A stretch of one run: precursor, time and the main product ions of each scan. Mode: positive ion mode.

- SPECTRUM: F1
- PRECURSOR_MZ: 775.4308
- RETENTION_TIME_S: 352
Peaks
180.101 : 12
303.171 : 11
343.164 : 87
344.167 : 14
466.234 : 11
467.237 : 20
468.248 : 9
591.317 : 100
592.318 : 41
593.317 : 11
$$$$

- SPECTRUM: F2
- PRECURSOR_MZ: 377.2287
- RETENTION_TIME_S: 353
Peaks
157.099 : 21
180.099 : 22
252.121 : 22
261.180 : 50
299.053 : 25
343.165 : 26
345.059 : 73
346.063 : 23
359.218 : 21
377.229 : 100
$$$$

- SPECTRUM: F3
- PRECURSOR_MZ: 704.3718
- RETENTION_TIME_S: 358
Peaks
343.164 : 100
344.166 : 40
452.180 : 20
453.181 : 21
454.195 : 22
467.240 : 18
577.264 : 52
578.266 : 20
591.317 : 84
592.318 : 24
$$$$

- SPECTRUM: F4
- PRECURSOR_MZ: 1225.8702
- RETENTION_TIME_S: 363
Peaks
355.263 : 63
356.266 : 16
373.274 : 100
374.277 : 25
391.283 : 14
817.583 : 6
$$$$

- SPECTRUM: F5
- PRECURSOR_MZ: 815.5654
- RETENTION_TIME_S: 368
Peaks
335.236 : 12
353.247 : 48
354.250 : 14
355.262 : 17
371.258 : 100
372.261 : 26
389.269 : 96
390.271 : 27
407.279 : 44
408.282 : 11
$$$$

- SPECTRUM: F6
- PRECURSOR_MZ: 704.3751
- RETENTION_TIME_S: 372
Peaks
277.213 : 5
343.165 : 100
344.167 : 22
466.232 : 10
467.241 : 8
468.244 : 5
591.317 : 81
592.319 : 28
593.322 : 5
$$$$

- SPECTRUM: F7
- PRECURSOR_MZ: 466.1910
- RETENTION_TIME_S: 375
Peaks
199.144 : 20
226.076 : 35
285.119 : 38
304.112 : 30
343.129 : 20
355.261 : 23
371.253 : 19
406.172 : 42
407.183 : 22
466.189 : 100
$$$$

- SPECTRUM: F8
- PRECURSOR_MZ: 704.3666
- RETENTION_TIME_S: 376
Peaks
289.114 : 4
343.161 : 100
344.164 : 22
466.228 : 15
467.235 : 12
468.239 : 4
591.310 : 99
592.312 : 35
593.318 : 6
$$$$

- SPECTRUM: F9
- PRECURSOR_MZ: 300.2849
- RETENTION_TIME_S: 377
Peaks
107.083 : 3
131.046 : 3
138.088 : 3
158.187 : 11
159.194 : 2
170.150 : 8
186.146 : 3
188.161 : 17
189.164 : 3
300.285 : 100
$$$$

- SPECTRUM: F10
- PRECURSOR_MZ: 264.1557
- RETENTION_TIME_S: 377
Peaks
103.052 : 22
120.079 : 100
121.082 : 13
131.045 : 5
139.002 : 4
145.074 : 5
153.016 : 4
166.084 : 13
177.059 : 5
224.121 : 5
$$$$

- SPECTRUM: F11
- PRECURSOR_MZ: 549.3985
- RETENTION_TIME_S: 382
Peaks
115.085 : 5
158.090 : 6
166.085 : 8
175.119 : 8
180.101 : 4
355.262 : 5
497.335 : 4
531.385 : 6
547.362 : 9
549.398 : 100
$$$$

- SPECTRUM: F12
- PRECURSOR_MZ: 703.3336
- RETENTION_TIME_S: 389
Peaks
343.164 : 100
344.168 : 15
453.164 : 25
454.172 : 27
455.179 : 37
578.249 : 70
579.252 : 27
591.317 : 58
592.321 : 19
703.334 : 37
$$$$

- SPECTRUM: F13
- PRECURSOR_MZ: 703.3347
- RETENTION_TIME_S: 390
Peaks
290.102 : 17
343.166 : 100
344.169 : 18
453.165 : 29
454.171 : 30
455.180 : 28
578.249 : 57
579.255 : 27
591.316 : 67
703.333 : 30
$$$$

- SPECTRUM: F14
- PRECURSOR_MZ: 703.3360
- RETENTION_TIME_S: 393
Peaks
343.166 : 34
381.145 : 12
453.166 : 44
454.174 : 44
455.181 : 46
456.185 : 14
578.251 : 100
579.254 : 40
591.318 : 20
703.335 : 47
$$$$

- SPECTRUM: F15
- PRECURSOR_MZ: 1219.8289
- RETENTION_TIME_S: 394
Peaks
335.238 : 19
353.250 : 87
354.252 : 26
371.260 : 56
372.262 : 12
389.271 : 100
390.273 : 31
407.280 : 11
813.555 : 32
814.557 : 15
$$$$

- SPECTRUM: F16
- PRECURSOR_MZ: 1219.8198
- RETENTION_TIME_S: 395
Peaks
335.236 : 9
353.247 : 72
354.249 : 18
371.257 : 36
372.260 : 10
389.268 : 100
390.271 : 23
407.278 : 83
408.281 : 18
813.548 : 14
$$$$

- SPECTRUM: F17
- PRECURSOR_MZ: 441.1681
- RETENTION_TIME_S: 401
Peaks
196.110 : 25
224.105 : 5
252.136 : 100
253.139 : 17
$$$$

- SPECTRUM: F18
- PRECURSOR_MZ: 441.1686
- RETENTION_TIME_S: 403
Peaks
117.069 : 5
196.110 : 25
197.114 : 4
224.104 : 6
252.136 : 100
253.139 : 17
$$$$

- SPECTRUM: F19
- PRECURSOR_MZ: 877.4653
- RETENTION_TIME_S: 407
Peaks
245.151 : 12
271.166 : 17
335.233 : 32
353.244 : 100
354.247 : 24
355.257 : 15
371.254 : 52
372.259 : 12
389.265 : 38
390.267 : 12
$$$$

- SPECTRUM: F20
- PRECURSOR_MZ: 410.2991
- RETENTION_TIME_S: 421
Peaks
114.066 : 83
159.114 : 13
263.080 : 100
264.084 : 24
281.089 : 33
291.073 : 13
355.260 : 14
393.310 : 32
394.310 : 22
410.299 : 34
$$$$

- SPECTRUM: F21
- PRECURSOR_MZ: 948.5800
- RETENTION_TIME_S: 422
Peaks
335.235 : 30
353.246 : 16
357.276 : 32
488.277 : 18
506.288 : 52
507.291 : 15
524.298 : 100
525.302 : 31
542.309 : 68
543.313 : 24
$$$$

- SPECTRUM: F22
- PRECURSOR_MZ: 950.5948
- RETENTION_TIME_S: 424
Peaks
335.235 : 29
353.246 : 36
371.257 : 12
488.278 : 25
506.287 : 46
507.291 : 14
524.299 : 90
525.301 : 30
542.309 : 100
543.312 : 33
$$$$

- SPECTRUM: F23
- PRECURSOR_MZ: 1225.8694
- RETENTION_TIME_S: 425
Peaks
355.265 : 85
356.266 : 40
373.276 : 100
374.277 : 68
375.279 : 8
391.283 : 19
799.570 : 16
800.573 : 8
817.583 : 39
818.586 : 30
$$$$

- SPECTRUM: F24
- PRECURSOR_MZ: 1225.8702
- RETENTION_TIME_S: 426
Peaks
355.264 : 85
356.266 : 33
373.276 : 100
374.277 : 54
375.279 : 6
391.283 : 14
799.570 : 10
817.583 : 30
818.586 : 21
819.587 : 5
$$$$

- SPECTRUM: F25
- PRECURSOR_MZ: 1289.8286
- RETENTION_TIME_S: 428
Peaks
355.262 : 60
356.265 : 15
357.275 : 5
373.273 : 100
374.276 : 23
391.283 : 9
799.569 : 6
817.581 : 19
818.584 : 9
$$$$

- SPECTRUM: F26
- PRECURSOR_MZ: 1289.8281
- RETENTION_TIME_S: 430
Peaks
355.262 : 59
356.266 : 15
357.274 : 6
373.273 : 100
374.275 : 28
375.279 : 5
391.283 : 9
799.566 : 7
817.580 : 18
818.583 : 11
$$$$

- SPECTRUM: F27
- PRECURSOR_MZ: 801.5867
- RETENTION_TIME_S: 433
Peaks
337.251 : 6
355.263 : 100
356.266 : 22
373.273 : 36
374.276 : 9
$$$$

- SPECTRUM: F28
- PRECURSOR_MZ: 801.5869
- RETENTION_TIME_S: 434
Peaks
337.252 : 4
355.263 : 100
356.266 : 27
357.272 : 4
373.273 : 41
374.276 : 10
$$$$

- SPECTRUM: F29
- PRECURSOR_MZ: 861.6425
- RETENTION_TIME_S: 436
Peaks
355.262 : 64
357.280 : 20
373.273 : 40
381.313 : 74
399.324 : 100
400.328 : 26
414.299 : 46
415.304 : 27
417.335 : 84
418.338 : 21
$$$$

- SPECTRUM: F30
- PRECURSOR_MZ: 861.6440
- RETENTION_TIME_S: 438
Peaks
325.251 : 58
343.262 : 88
355.263 : 65
357.278 : 100
373.273 : 34
381.314 : 84
399.323 : 95
400.329 : 40
414.299 : 44
417.335 : 72
$$$$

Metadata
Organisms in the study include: Homo sapiens, Rattus norvegicus
Acquired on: maXis
Preparation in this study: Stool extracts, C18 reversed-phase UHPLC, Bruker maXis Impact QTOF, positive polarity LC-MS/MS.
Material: stool
Method: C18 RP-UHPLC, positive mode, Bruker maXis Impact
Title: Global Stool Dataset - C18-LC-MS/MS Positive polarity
